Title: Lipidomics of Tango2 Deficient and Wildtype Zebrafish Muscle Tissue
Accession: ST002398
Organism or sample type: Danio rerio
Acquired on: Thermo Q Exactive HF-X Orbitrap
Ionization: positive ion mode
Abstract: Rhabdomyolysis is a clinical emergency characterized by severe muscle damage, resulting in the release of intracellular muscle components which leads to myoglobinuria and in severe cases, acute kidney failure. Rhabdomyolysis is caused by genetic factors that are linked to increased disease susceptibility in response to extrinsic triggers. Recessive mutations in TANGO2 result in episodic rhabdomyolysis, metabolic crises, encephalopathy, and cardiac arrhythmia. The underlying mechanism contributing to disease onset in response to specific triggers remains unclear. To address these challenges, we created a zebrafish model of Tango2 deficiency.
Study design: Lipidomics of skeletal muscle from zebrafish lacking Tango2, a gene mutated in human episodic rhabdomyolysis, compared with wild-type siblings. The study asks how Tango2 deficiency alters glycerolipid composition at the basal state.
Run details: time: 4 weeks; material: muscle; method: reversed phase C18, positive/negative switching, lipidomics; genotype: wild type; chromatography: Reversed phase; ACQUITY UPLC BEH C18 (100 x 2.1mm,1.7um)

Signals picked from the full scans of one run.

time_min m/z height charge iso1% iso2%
13.23 701.6194 1.0e7 1 46 -
13.23 638.6457 8.9e6 - - -
13.23 831.6478 7.0e6 1 54 -
13.23 856.7276 5.9e6 - - -
13.23 775.6662 4.9e6 - - -
13.23 996.7683 4.0e6 - - -
13.25 695.5021 2.2e7 1 52 -
13.25 863.7509 1.0e7 - - -
13.25 960.8028 9.9e6 1 55 -
13.25 699.5952 7.8e6 - - -
13.25 986.8135 7.1e6 - - -
13.25 841.8365 4.7e6 - - -
13.25 563.4663 4.5e6 - - -
13.25 813.8414 4.4e6 - - -
13.25 1493.9487 4.2e6 1 91 -
13.25 909.6371 3.5e6 - - -
13.25 563.5038 3.5e6 - - -
13.27 904.7151 2.9e7 - - -
13.27 848.7340 1.5e7 1 78 -
13.27 795.6264 1.3e7 - - -
13.27 948.7453 1.2e7 - - -
13.27 921.7438 9.3e6 - - -
13.27 643.4726 7.6e6 1 47 -
13.27 906.7201 5.9e6 - - -
13.27 686.6810 5.8e6 - - -
13.27 885.7505 4.1e6 - - -
13.27 607.4721 3.2e6 - - -
13.27 935.7560 3.1e6 - - -
13.30 264.2686 6.0e7 1 17 -
13.30 614.6236 3.7e7 1 45 -
13.30 650.6446 3.6e7 1 48 -
13.30 762.6606 2.3e7 1 57 -
13.30 656.6528 1.7e7 1 50 -
13.30 672.6262 1.1e7 - - -
13.30 671.5025 9.3e6 1 50 -
13.30 1002.7895 9.0e6 1 61 -
13.30 689.6444 6.0e6 - - -
13.30 602.6232 5.9e6 - - -
13.30 830.6692 5.9e6 - - -
13.30 467.4099 5.2e6 - - -
13.30 982.7760 3.5e6 - - -
13.32 788.6766 6.1e7 1 51 16
13.32 583.4722 5.0e7 1 42 -
13.32 912.7355 1.3e7 1 72 -
13.32 581.4569 1.1e7 1 56 -
13.32 493.4254 9.1e6 - - -
13.32 771.6503 5.8e6 - - -
13.32 1028.8066 5.1e6 - - -
13.32 965.7981 5.1e6 - - -
13.32 1469.9461 4.4e6 1 69 -
13.32 1353.3723 4.2e6 - - -
13.32 686.6258 3.4e6 - - -
13.34 857.6630 3.8e7 1 52 -
13.34 822.7184 3.4e7 1 54 15
13.34 924.7483 1.6e7 - - -
13.34 873.6398 1.1e7 1 58 -
13.34 660.6622 1.1e7 - - -
13.34 876.7636 9.0e6 1 50 -
13.34 751.6241 8.7e6 - - -
13.34 908.7329 7.3e6 1 75 -
13.34 846.7379 6.0e6 - - -
13.34 712.6812 5.3e6 - - -
13.34 1276.3529 3.0e6 - - -
13.36 885.6375 2.7e7 1 64 -
13.36 519.4412 2.6e7 1 38 -
13.36 951.8025 2.5e7 1 66 33
13.36 797.6658 2.5e7 1 51 -
13.36 517.4254 2.4e7 1 42 -
13.36 860.7092 2.1e7 - - -
13.36 926.7295 1.6e7 - - -
13.36 819.6480 1.3e7 1 49 -
13.36 885.6936 8.8e6 - - -
13.36 941.7980 5.4e6 - - -
13.36 1351.3750 4.9e6 - - -
13.36 1425.3936 4.5e6 - - -
13.36 672.6653 4.2e6 - - -
13.39 543.4411 4.8e7 1 39 -
13.39 574.4916 4.3e7 - - -
13.39 925.7866 3.3e7 1 68 21
13.39 937.6686 3.2e7 1 62 35
13.39 591.4409 3.0e7 1 38 -
13.39 929.7412 2.6e7 1 52 -
13.39 920.7396 2.0e7 - - -
13.39 857.7505 1.4e7 - - -
13.39 972.7665 1.2e7 1 80 -
13.39 902.7796 9.2e6 - - -
13.39 934.7465 5.4e6 - - -
13.39 697.6901 4.6e6 - - -
13.39 703.6250 4.3e6 - - -
13.39 963.9071 4.2e6 - - -
13.39 639.4983 3.7e6 - - -
13.39 920.6829 3.4e6 - - -
13.41 619.4724 5.5e7 1 53 -
13.41 1042.7863 3.0e7 1 81 33
13.41 1445.9494 9.3e6 1 83 -
13.41 958.7785 6.7e6 - - -
13.41 1471.9635 6.5e6 - - -
13.41 975.7473 5.1e6 - - -
13.41 883.7720 4.9e6 - - -
13.41 369.3517 4.6e6 - - -
13.41 678.6753 4.3e6 1 56 -
13.41 1277.3562 3.8e6 - - -
13.41 1575.4302 3.7e6 - - -
13.41 1462.9733 3.4e6 - - -
13.41 1512.9924 3.2e6 1 85 -
13.41 750.6602 3.0e6 - - -
13.41 1354.3732 3.0e6 - - -
13.43 1016.7705 4.8e7 1 71 -
13.43 861.6973 4.1e7 - - -
13.43 949.7269 3.5e7 1 53 -
13.43 717.6183 2.8e7 1 55 17
13.43 971.7105 2.7e7 1 74 -
13.43 883.6793 2.7e7 1 46 -
13.43 987.6848 1.1e7 - - -
13.43 669.4874 1.0e7 1 57 -
13.43 940.7973 9.8e6 - - -
13.43 1495.9641 8.3e6 1 110 -
13.43 964.7960 7.8e6 - - -
13.43 899.6551 6.5e6 - - -
13.43 604.5380 5.7e6 - - -
13.43 278.2844 4.6e6 - - -
13.43 697.5155 3.8e6 - - -
13.43 1521.9789 3.3e6 - - -
13.45 646.6509 1.9e7 1 55 -
13.45 776.6770 1.9e7 - - -
13.45 536.4380 1.2e7 1 49 -
13.45 952.7416 1.2e7 1 76 -
13.45 987.8229 7.4e6 - - -
13.45 948.8024 5.5e6 - - -
13.45 444.3751 4.9e6 - - -
13.45 825.8422 4.8e6 - - -
13.45 928.7944 4.7e6 - - -
13.45 903.7825 3.9e6 - - -
13.45 778.6826 3.9e6 - - -
13.45 311.2580 3.4e6 - - -
13.48 845.6633 6.0e7 1 62 -
13.48 887.6531 4.1e7 1 59 -
13.48 855.7118 2.1e7 1 74 -
13.48 861.6379 1.8e7 1 57 -
13.48 652.6604 1.7e7 1 40 -
13.48 831.6874 1.6e7 1 71 -
13.48 577.5194 1.5e7 1 51 -
13.48 218.8474 1.1e7 - - -
13.48 589.4827 1.1e7 1 55 -
13.48 923.7558 1.1e7 - - -
13.48 1129.3177 1.0e7 - - -
13.48 984.8789 8.7e6 - - -
13.48 858.7541 8.3e6 - - -
13.48 1131.3150 8.1e6 - - -
13.48 805.6706 7.5e6 - - -
13.48 696.6868 6.9e6 - - -
13.48 673.5183 6.1e6 - - -
13.48 978.7543 6.0e6 - - -
13.48 521.4359 5.4e6 - - -
13.48 635.6533 4.9e6 - - -
13.48 522.4605 4.0e6 - - -
13.48 1472.9683 3.9e6 - - -
13.50 995.3322 1.1e7 - - -
13.50 994.3315 9.3e6 - - -
13.50 918.8017 5.8e6 - - -
13.50 515.4100 5.4e6 - - -
13.50 1648.4517 5.3e6 - - -
13.50 911.7097 4.0e6 - - -
13.52 916.7940 3.7e7 - - -
13.52 857.7025 3.3e7 1 66 -
13.52 882.7266 3.1e7 1 38 19
13.52 934.7846 1.8e7 1 40 -
13.52 617.5143 1.8e7 1 41 -
13.52 915.6754 1.6e7 - - -
13.52 805.6357 9.0e6 - - -
13.52 793.6349 6.4e6 - - -
13.52 977.8337 5.7e6 - - -
13.52 1756.4271 5.5e6 - - -
13.52 1732.4188 4.4e6 - - -
13.52 779.6176 4.2e6 - - -
13.52 765.6020 4.0e6 - - -
13.52 767.6199 3.1e6 - - -
13.54 890.7799 5.0e7 1 58 -
13.54 591.4988 2.1e7 1 57 -
13.54 1068.8054 7.0e6 1 83 -
13.54 873.7531 6.8e6 - - -
13.54 542.4293 4.7e6 - - -
13.54 913.7817 3.6e6 - - -
13.54 1716.4133 3.1e6 - - -
13.57 802.6929 5.1e7 1 56 -
13.57 864.7652 3.7e7 1 50 -
13.57 947.7124 3.3e7 1 66 -
13.57 777.6799 1.2e7 - - -
13.57 617.4570 1.2e7 1 46 -
13.57 551.5038 1.0e7 1 44 -
13.57 963.6828 9.3e6 1 62 -
13.57 1130.8563 9.0e6 - - -
13.57 507.4412 6.3e6 - - -
13.57 807.6488 4.3e6 - - -
13.57 785.6641 4.3e6 - - -
13.59 874.7317 3.4e7 - - -
13.59 975.7421 2.9e7 1 68 26
13.59 1042.7869 2.5e7 1 79 -
13.59 997.7280 2.0e7 - - -
13.59 695.5045 9.4e6 1 70 -
13.59 532.4446 4.5e6 - - -
13.59 1470.9463 4.0e6 - - -
13.61 860.6831 2.1e7 - - -
13.61 811.6827 1.6e7 - - -
13.61 533.4567 1.3e7 1 55 -
13.61 909.6961 7.0e6 1 82 -
13.61 910.7497 6.2e6 1 77 -
13.61 819.6882 5.3e6 1 56 -
13.61 1767.4454 3.5e6 1 165 -
13.61 967.8071 3.3e6 - - -
13.61 710.7022 3.0e6 - - -
13.63 913.6685 5.4e7 1 64 -
13.63 1018.7850 3.5e7 1 66 35
13.63 738.6614 4.5e6 - - -
13.63 674.5229 3.4e6 - - -
13.66 948.7660 2.9e7 1 74 -
13.66 870.7347 2.1e7 - - -
13.66 335.2580 1.2e7 - - -
13.66 241.1951 8.4e6 - - -
13.66 259.2057 7.6e6 - - -
13.66 962.8177 6.8e6 - - -
13.66 976.8307 5.4e6 - - -
13.66 813.6858 4.5e6 - - -
13.66 1424.3928 4.2e6 - - -
13.66 1521.9778 4.1e6 - - -
13.66 611.4671 3.2e6 - - -
13.68 1730.4263 6.0e6 1 91 -
13.68 1132.3124 4.9e6 - - -
13.68 467.4094 3.8e6 - - -
13.68 955.8182 3.5e6 - - -
13.68 1491.0083 3.5e6 - - -
13.68 429.3732 3.3e6 - - -
13.68 340.2930 3.1e6 - - -
13.70 643.4721 1.9e7 1 43 -
13.70 764.6772 1.7e7 1 48 -
13.70 921.6964 1.5e7 - - -
13.70 558.4602 1.5e7 - - -
13.70 872.7683 1.3e7 - - -
13.70 900.7113 1.3e7 - - -
13.70 541.4256 1.1e7 - - -
13.70 686.6813 1.1e7 1 60 -
13.70 523.4728 7.9e6 - - -
13.70 493.4255 7.3e6 - - -
13.70 1251.1412 5.0e6 - - -
13.70 883.8859 4.1e6 - - -
13.70 1469.9496 3.9e6 - - -
13.72 885.6950 5.2e7 1 51 -
13.72 859.6784 3.4e7 - - -
13.72 519.4415 2.8e7 1 41 -
13.72 584.4761 1.5e7 - - -
13.72 609.4876 1.4e7 1 47 -
13.72 901.6703 1.3e7 1 78 -
13.72 1030.8234 1.3e7 1 56 -
13.72 913.7269 1.2e7 - - -
13.72 1497.9776 1.2e7 1 84 55
13.72 1056.8359 1.0e7 - - -
13.72 555.4409 8.7e6 - - -
13.72 936.7623 7.9e6 1 57 -
13.72 833.6622 6.9e6 1 68 -
13.72 935.7096 6.7e6 1 65 -
13.72 786.6019 5.5e6 - - -
13.72 928.8028 5.3e6 - - -
13.72 1464.9934 5.0e6 1 77 -
13.72 905.7972 4.9e6 - - -
13.72 1515.0051 4.7e6 - - -
13.72 965.6996 3.7e6 - - -
13.72 565.5190 3.0e6 - - -
13.75 954.7554 4.7e7 1 63 -
13.75 581.4568 3.7e7 1 41 -
13.75 980.7704 2.8e7 1 60 -
13.75 1447.9636 1.4e7 1 84 -
13.75 675.5355 1.3e7 1 43 -
13.75 1044.7998 1.2e7 1 85 32
13.75 1473.9784 1.1e7 1 64 -
13.75 977.7606 1.0e7 - - -
13.75 912.7158 7.4e6 - - -
13.75 635.5028 6.6e6 - - -
13.75 529.4256 6.6e6 - - -
13.75 671.5032 6.1e6 - - -
13.75 983.7814 5.8e6 - - -
13.75 697.5182 4.1e6 - - -
13.75 606.5542 3.6e6 - - -
13.75 579.5341 2.8e6 - - -
13.77 517.4255 6.1e7 1 38 -
13.77 799.6814 5.6e7 1 57 19
13.77 495.4411 3.4e7 1 31 -
13.77 821.6632 3.0e7 1 51 -
13.77 939.6848 2.9e7 1 68 25
13.77 660.6659 2.7e7 1 52 -
13.77 922.7601 2.4e7 - - -
13.77 611.5039 1.8e7 1 47 -
13.77 773.6654 1.6e7 1 53 -
13.77 974.7837 1.2e7 1 66 -
13.77 1068.3538 1.1e7 1 97 94
13.77 1204.3396 8.9e6 1 68 -
13.77 795.6472 7.9e6 1 53 -
13.77 1202.3347 6.7e6 1 109 -
13.77 960.7958 6.6e6 - - -
13.77 837.6383 5.7e6 1 79 -
13.77 1523.9985 4.7e6 - - -
13.77 998.7915 4.3e6 - - -
13.77 989.7006 3.6e6 - - -
13.79 587.5030 5.6e7 1 44 -
13.79 1020.8041 3.0e7 1 77 -
13.79 914.7638 2.1e7 1 77 -
13.79 953.8186 1.2e7 1 79 -
13.79 878.7790 7.9e6 1 50 -
13.79 911.7103 7.3e6 - - -
13.79 962.7799 7.0e6 - - -
13.79 927.8012 6.5e6 - - -
13.79 264.2688 5.1e6 - - -
13.81 847.6797 4.3e7 1 62 -
13.81 951.7419 2.3e7 - - -
13.81 889.6693 1.9e7 1 74 -
13.81 973.7254 1.6e7 1 72 -
13.81 563.5034 1.3e7 - - -
13.81 961.8171 1.2e7 - - -
13.81 863.6547 1.0e7 - - -
13.81 1070.8173 1.0e7 1 66 -
13.81 537.4880 8.2e6 - - -
13.81 858.7337 7.9e6 - - -
13.81 807.5747 4.6e6 - - -
13.81 267.2110 4.4e6 - - -
13.81 285.2215 3.0e6 - - -
13.81 386.3419 3.0e6 - - -
13.84 543.4411 3.9e7 1 41 -
13.84 778.6916 1.2e7 1 53 -
13.84 807.6859 8.8e6 1 50 -
13.84 565.4259 7.3e6 - - -
13.84 1450.9834 7.0e6 - - -
13.86 1574.4279 3.6e6 - - -
13.88 915.6856 3.6e7 1 54 -
13.88 883.7373 3.0e7 1 65 -
13.88 950.7820 2.1e7 1 59 -
13.88 936.7934 1.7e7 1 48 -
13.88 964.8369 5.2e6 - - -
13.90 859.7164 4.9e7 1 69 18
13.90 1771.4753 1.1e7 1 99 -
13.90 767.6198 6.1e6 - - -
13.93 872.7509 3.2e7 - - -
13.93 833.7015 2.7e7 1 48 -
13.93 218.8504 2.5e7 - - -
13.93 1720.4504 1.3e7 - - -
13.93 1745.4616 1.2e7 1 161 90
13.93 317.2477 8.1e6 - - -
13.93 525.4665 5.3e6 - - -
13.95 261.2214 1.8e7 1 24 -
13.95 218.8540 1.6e7 - - -
13.95 919.8041 7.8e6 - - -
13.95 521.4366 7.4e6 - - -
13.95 311.2369 5.1e6 - - -
13.95 1760.4640 4.4e6 - - -
13.95 755.6185 3.9e6 - - -
13.97 649.5196 5.2e7 1 51 -
13.97 645.4884 4.8e7 1 47 -
13.97 956.7721 4.7e7 1 74 -
13.97 949.7269 1.8e7 1 74 -
13.97 695.5047 1.7e7 - - -
13.97 977.7578 1.3e7 1 84 -
13.97 892.7949 8.9e6 - - -
13.97 965.7029 5.8e6 1 77 -
13.99 951.7419 2.7e7 1 79 -
13.99 924.7744 2.3e7 1 50 -
13.99 531.4409 1.7e7 1 36 -
13.99 1449.9791 1.3e7 - - -
13.99 787.6806 8.9e6 - - -
13.99 1278.3535 7.3e6 - - -
13.99 939.6872 6.0e6 - - -
13.99 1734.4545 5.3e6 1 116 -
14.01 928.7786 3.3e7 - - -
14.01 536.4756 1.5e7 - - -
14.01 509.4569 1.5e7 1 33 -
14.01 567.4415 1.2e7 - - -
14.01 1476.9996 7.9e6 - - -
14.01 837.6910 5.8e6 - - -
14.04 671.5043 1.1e7 1 52 -
14.04 911.7132 9.2e6 - - -
14.04 1473.9773 5.5e6 1 85 -
14.04 619.5301 5.1e6 - - -
14.04 668.6186 4.5e6 - - -
14.04 1426.3921 4.1e6 - - -
14.04 676.5390 3.3e6 - - -
14.06 887.7104 6.3e7 1 75 -
14.06 861.6940 3.1e7 1 79 -
14.06 915.7434 2.8e7 1 81 -
14.06 903.6869 1.7e7 1 79 -
14.06 611.5034 1.6e7 - - -
14.06 835.6781 1.3e7 1 51 -
14.06 938.7812 9.0e6 - - -
14.06 1499.9949 7.9e6 1 86 60
14.06 912.7647 7.5e6 - - -
14.06 848.7213 6.4e6 - - -
14.06 610.4917 4.8e6 - - -
14.06 635.5029 4.8e6 - - -
14.06 1204.3377 4.8e6 - - -
14.06 653.5462 3.7e6 - - -
14.06 565.5143 3.5e6 - - -
14.06 1424.3967 3.1e6 - - -
14.06 226.1356 3.0e6 - - -
14.08 583.4724 6.0e7 1 40 -
